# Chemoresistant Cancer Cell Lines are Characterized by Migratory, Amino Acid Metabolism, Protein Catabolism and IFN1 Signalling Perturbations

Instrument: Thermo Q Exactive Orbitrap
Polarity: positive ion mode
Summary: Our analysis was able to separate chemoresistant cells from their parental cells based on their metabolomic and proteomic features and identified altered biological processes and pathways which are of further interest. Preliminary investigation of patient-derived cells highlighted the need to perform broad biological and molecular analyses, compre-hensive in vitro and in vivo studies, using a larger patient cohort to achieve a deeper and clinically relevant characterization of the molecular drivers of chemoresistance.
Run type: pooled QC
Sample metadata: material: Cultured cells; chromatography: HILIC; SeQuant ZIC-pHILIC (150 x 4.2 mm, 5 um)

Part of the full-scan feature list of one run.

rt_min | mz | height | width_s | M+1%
8.56 | 340.7387 | 8.3e5 | 14 | -
8.56 | 390.2235 | 8.0e5 | 18 | -
8.56 | 140.0377 | 8.0e5 | 11 | -
8.58 | 136.0229 | 4.7e6 | 17 | -
8.58 | 135.0305 | 4.7e6 | 15 | -
8.58 | 224.1114 | 3.9e6 | 12 | -
8.58 | 88.0216 | 3.3e6 | 18 | -
8.58 | 595.2118 | 1.3e6 | 13 | -
8.58 | 175.0538 | 8.1e5 | 15 | -
8.59 | 184.0969 | 2.5e6 | 18 | -
8.59 | 144.9666 | 1.8e6 | 11 | -
8.59 | 267.1735 | 1.4e6 | 14 | -
8.59 | 383.2174 | 1.3e6 | 83 | -
8.59 | 106.0864 | 1.1e6 | 38 | -
8.59 | 165.0581 | 8.2e5 | 9 | -
8.61 | 214.0821 | 4.3e6 | 16 | -
8.61 | 222.1073 | 9.7e5 | 13 | -
8.61 | 322.8275 | 9.3e5 | 13 | -
8.62 | 594.2087 | 4.1e6 | 12 | -
8.62 | 220.1404 | 3.7e6 | 15 | -
8.62 | 246.1141 | 2.8e6 | 17 | -
8.62 | 220.0769 | 2.4e6 | 11 | -
8.62 | 220.1528 | 2.2e6 | 6 | -
8.62 | 220.1359 | 1.9e6 | 13 | -
8.62 | 276.1267 | 8.1e5 | 18 | -
8.64 | 314.0917 | 1.8e6 | 12 | -
8.64 | 145.0061 | 1.5e6 | 10 | -
8.64 | 245.1176 | 1.0e6 | 10 | -
8.64 | 104.9589 | 9.9e5 | 22 | -
8.64 | 195.1229 | 9.1e5 | 6 | -
8.65 | 245.0953 | 4.8e6 | 16 | 13
8.65 | 158.1175 | 1.6e6 | 13 | -
8.65 | 576.2244 | 1.2e6 | 9 | -
8.65 | 743.1783 | 1.0e6 | 14 | -
8.68 | 481.1741 | 1.9e6 | 13 | -
8.68 | 746.6055 | 8.8e5 | 44 | -
8.70 | 112.0506 | 3.0e6 | 14 | -
8.70 | 91.0547 | 2.8e6 | 15 | -
8.70 | 389.9678 | 1.7e6 | 17 | -
8.70 | 91.0516 | 1.2e6 | 16 | -
